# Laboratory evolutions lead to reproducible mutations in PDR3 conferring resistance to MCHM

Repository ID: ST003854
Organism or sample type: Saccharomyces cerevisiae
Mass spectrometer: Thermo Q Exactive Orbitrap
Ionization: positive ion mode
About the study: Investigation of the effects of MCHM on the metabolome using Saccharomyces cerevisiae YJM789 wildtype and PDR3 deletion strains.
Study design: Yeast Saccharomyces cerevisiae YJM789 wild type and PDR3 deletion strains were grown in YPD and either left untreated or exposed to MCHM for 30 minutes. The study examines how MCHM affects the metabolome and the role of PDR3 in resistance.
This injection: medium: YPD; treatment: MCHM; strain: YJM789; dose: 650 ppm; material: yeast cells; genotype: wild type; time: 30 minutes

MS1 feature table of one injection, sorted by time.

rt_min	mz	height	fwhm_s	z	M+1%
3.29	166.028	4.3e5	12	-	-
3.29	176.516	4.2e5	5	-	-
3.29	120.045	4.0e5	7	-	-
3.29	126.543	3.5e5	9	-	-
3.29	177.958	3.2e5	18	-	-
3.29	80.989	2.6e5	7	-	-
3.29	106.992	2.4e5	6	-	-
3.29	112.535	2.3e5	11	-	-
3.29	109.532	2.3e5	10	-	-
3.29	201.645	2.3e5	8	-	-
3.29	102.027	2.3e5	10	-	-
3.29	102.005	2.1e5	6	-	-
3.29	354.717	1.6e5	5	-	-
3.29	213.019	1.6e5	6	-	-
3.29	129.103	1.5e5	6	-	-
3.29	272.998	1.4e5	4	-	-
3.30	102.038	1.6e6	10	-	-
3.30	304.128	4.7e5	6	-	-
3.30	177.091	4.1e5	10	-	-
3.30	116.002	3.9e5	8	-	-
3.30	125.535	3.9e5	14	-	-
3.30	384.537	3.8e5	6	-	-
3.30	109.035	3.1e5	11	-	-
3.30	82.519	2.6e5	10	-	-
3.30	151.039	2.4e5	10	-	-
3.30	112.538	2.1e5	5	-	-
3.30	171.101	2.1e5	5	-	-
3.30	176.084	2.0e5	11	-	-
3.30	236.995	1.4e5	16	-	-
3.30	188.979	1.2e5	9	-	-
3.31	310.155	1.2e6	6	3	39
3.31	122.543	6.5e5	9	-	-
3.31	739.359	4.5e5	3	3	152
3.31	479.580	3.1e5	4	-	-
3.31	464.728	2.4e5	3	-	-
3.31	564.257	2.4e5	4	-	-
3.31	179.003	1.9e5	11	-	-
3.31	91.526	1.6e5	8	-	-
3.33	151.023	7.3e5	26	-	-
3.33	353.193	6.7e5	4	3	35
3.33	390.173	4.3e5	4	-	-
3.33	248.995	4.1e5	36	-	-
3.33	185.104	3.6e5	8	-	-
3.33	462.569	2.5e5	3	-	-
3.33	495.911	2.3e5	6	-	-
3.33	246.659	2.1e5	17	-	-
3.33	103.534	2.0e5	11	-	-
3.34	568.617	3.3e5	4	3	77
3.34	102.050	2.7e5	10	-	-
3.34	112.043	2.0e5	8	-	-
3.34	181.048	2.0e5	9	-	-
3.34	202.510	1.7e5	18	-	-
3.34	203.223	1.6e5	14	-	-
3.34	105.021	1.5e5	20	-	-
3.35	331.518	5.4e5	5	3	49
3.35	496.773	4.6e5	6	2	44
3.35	187.642	4.2e5	6	-	-
3.35	557.248	2.1e5	3	-	-
3.35	731.016	1.7e5	3	-	-
3.37	243.151	2.1e6	5	2	19
3.37	329.834	1.1e6	4	3	54
3.37	162.437	8.7e5	5	-	-
3.37	357.513	8.0e5	5	3	54
3.37	94.547	6.0e5	22	-	-
3.37	730.015	5.0e5	3	3	73
3.37	315.486	4.9e5	6	3	67
3.37	358.524	3.7e5	3	3	57
3.37	480.908	3.3e5	3	-	-
3.37	494.247	2.5e5	3	-	-
3.37	229.148	2.4e5	6	-	-
3.37	170.041	1.6e5	38	-	-
3.37	153.101	1.5e5	3	-	-
3.38	166.114	2.0e6	6	2	13
3.38	242.617	7.7e5	6	-	-
3.38	328.174	5.6e5	5	3	44
3.38	473.236	4.6e5	4	-	-
3.38	143.598	4.1e5	5	-	-
3.38	179.098	3.2e5	6	-	-
3.38	491.757	1.8e5	3	-	-
3.38	114.517	1.7e5	17	-	-
3.38	238.130	1.6e5	3	-	-
3.39	244.133	8.9e5	6	3	39
3.39	102.038	8.7e5	17	-	-
3.39	129.595	7.8e5	6	-	-
3.39	365.696	4.1e5	6	2	37
3.39	259.146	3.5e5	5	-	-
3.39	138.609	3.5e5	4	-	-
3.39	245.143	3.0e5	4	-	-
3.39	303.214	2.5e5	5	-	-
3.39	202.635	1.4e5	7	-	-
3.41	216.632	4.6e5	6	-	-
3.41	306.155	4.2e5	5	3	59
3.41	275.208	3.3e5	5	-	-
3.41	217.794	1.9e5	3	-	-
3.42	173.626	3.5e5	5	-	-
3.42	202.629	3.3e5	6	-	-
3.42	187.629	2.7e5	6	-	-
3.42	322.150	2.5e5	5	-	-
3.42	220.454	2.4e5	5	-	-
3.43	166.619	3.4e5	5	-	-
3.43	182.112	2.8e5	4	-	-
3.43	223.135	1.6e5	5	-	-
3.43	207.111	1.4e5	3	-	-
3.43	125.083	1.2e5	36	-	-
3.43	177.977	1.1e5	11	-	-
3.43	145.170	9.6e4	10	-	-
3.43	141.114	9.0e4	9	-	-
3.45	407.937	5.1e5	5	2	35
3.45	408.188	4.0e5	5	-	-
3.45	180.622	2.8e5	8	-	-
3.45	181.624	2.6e5	6	-	-
3.45	246.133	1.9e5	6	-	-
3.45	216.140	1.9e5	5	-	-
3.45	201.787	1.8e5	4	-	-
3.45	173.752	1.8e5	4	-	-
3.45	543.581	1.8e5	5	3	97
3.45	133.061	1.4e5	47	-	-
3.45	316.952	9.9e4	12	-	-
3.46	260.124	2.5e5	6	-	-
3.46	173.031	2.1e5	37	-	-
3.46	237.990	1.9e5	42	-	-
3.46	209.133	1.7e5	5	-	-
3.46	195.627	1.6e5	5	-	-
3.47	145.035	4.1e5	39	-	-
3.47	253.141	2.8e5	8	-	-
3.47	194.625	2.0e5	6	-	-
3.47	264.967	2.0e5	8	-	-
3.47	195.130	1.8e5	3	-	-
3.47	61.049	1.5e5	10	-	-
3.47	206.619	1.3e5	3	-	-
3.47	91.007	1.3e5	30	-	-
3.47	411.936	1.3e5	5	-	-
3.47	193.504	1.2e5	10	-	-
3.47	115.087	1.1e5	45	-	-
3.49	158.003	1.2e6	57	-	-
3.49	90.508	7.6e5	18	-	-
3.49	341.151	6.8e5	4	2	36
3.49	407.214	2.7e5	4	-	-
3.49	213.614	2.5e5	6	-	-
3.49	271.812	2.3e5	6	-	-
3.49	326.188	2.1e5	7	-	-
3.49	122.544	1.8e5	8	-	-
3.49	255.157	1.0e5	7	-	-
3.49	99.081	9.2e4	6	-	-
3.50	132.035	4.4e5	7	-	-
3.50	336.168	1.9e5	4	-	-
3.50	289.165	1.5e5	35	-	-
3.50	248.148	1.3e5	6	-	-
3.50	100.511	1.2e5	8	-	-
3.50	127.039	1.2e5	14	-	-
3.50	122.521	1.1e5	17	-	-
3.51	130.967	4.7e5	36	-	-
3.51	264.944	4.6e5	32	-	-
3.51	604.812	2.5e5	7	-	-
3.51	255.461	2.4e5	5	-	-
3.51	604.560	2.0e5	7	2	88
3.51	336.419	1.8e5	3	-	-
3.51	176.014	1.8e5	35	-	-
3.51	237.981	1.8e5	33	-	-
3.51	205.025	1.7e5	42	-	-
3.51	168.484	1.4e5	33	-	-
3.51	285.168	1.0e5	6	-	-
3.51	98.009	9.6e4	7	-	-
3.53	102.038	6.0e5	10	-	-
3.53	608.810	4.4e5	6	-	-
3.53	490.232	2.0e5	10	-	-
3.53	251.960	1.9e5	34	-	-
3.53	609.311	1.2e5	6	-	-
3.53	95.048	8.2e4	10	-	-
3.54	130.008	5.2e5	47	-	-
3.54	102.031	4.4e5	8	-	-
3.54	489.982	2.3e5	10	-	-
3.54	612.808	1.9e5	9	-	-
3.54	167.021	1.3e5	7	-	-
3.54	170.985	1.1e5	25	-	-
3.54	155.082	9.8e4	9	-	-
3.55	608.560	2.2e5	9	2	115
3.55	261.491	1.8e5	28	-	-
3.57	61.048	1.6e5	13	-	-
3.57	612.557	1.2e5	5	2	97
3.57	83.039	9.0e4	14	-	-
3.57	266.938	8.6e4	6	-	-
3.58	549.003	2.6e5	6	-	-
3.58	548.752	2.3e5	10	2	85
3.58	413.965	1.5e5	11	-	-
3.58	161.003	1.3e5	30	-	-
3.58	261.037	9.4e4	16	-	-
3.59	162.998	1.1e6	39	-	-
3.59	115.076	6.0e5	144	-	-
3.59	306.192	3.2e5	37	-	-
3.59	176.972	2.6e5	56	-	-
3.59	505.863	1.1e5	25	-	-
3.59	284.472	1.1e5	7	-	-
3.59	174.088	8.3e4	8	-	-
3.61	72.082	4.5e5	13	-	-
3.61	112.113	3.5e5	7	-	-
3.61	65.074	3.5e5	8	-	-
3.61	74.089	3.3e5	6	-	-
3.61	489.731	2.5e5	10	-	-
3.61	85.587	2.0e5	9	-	-
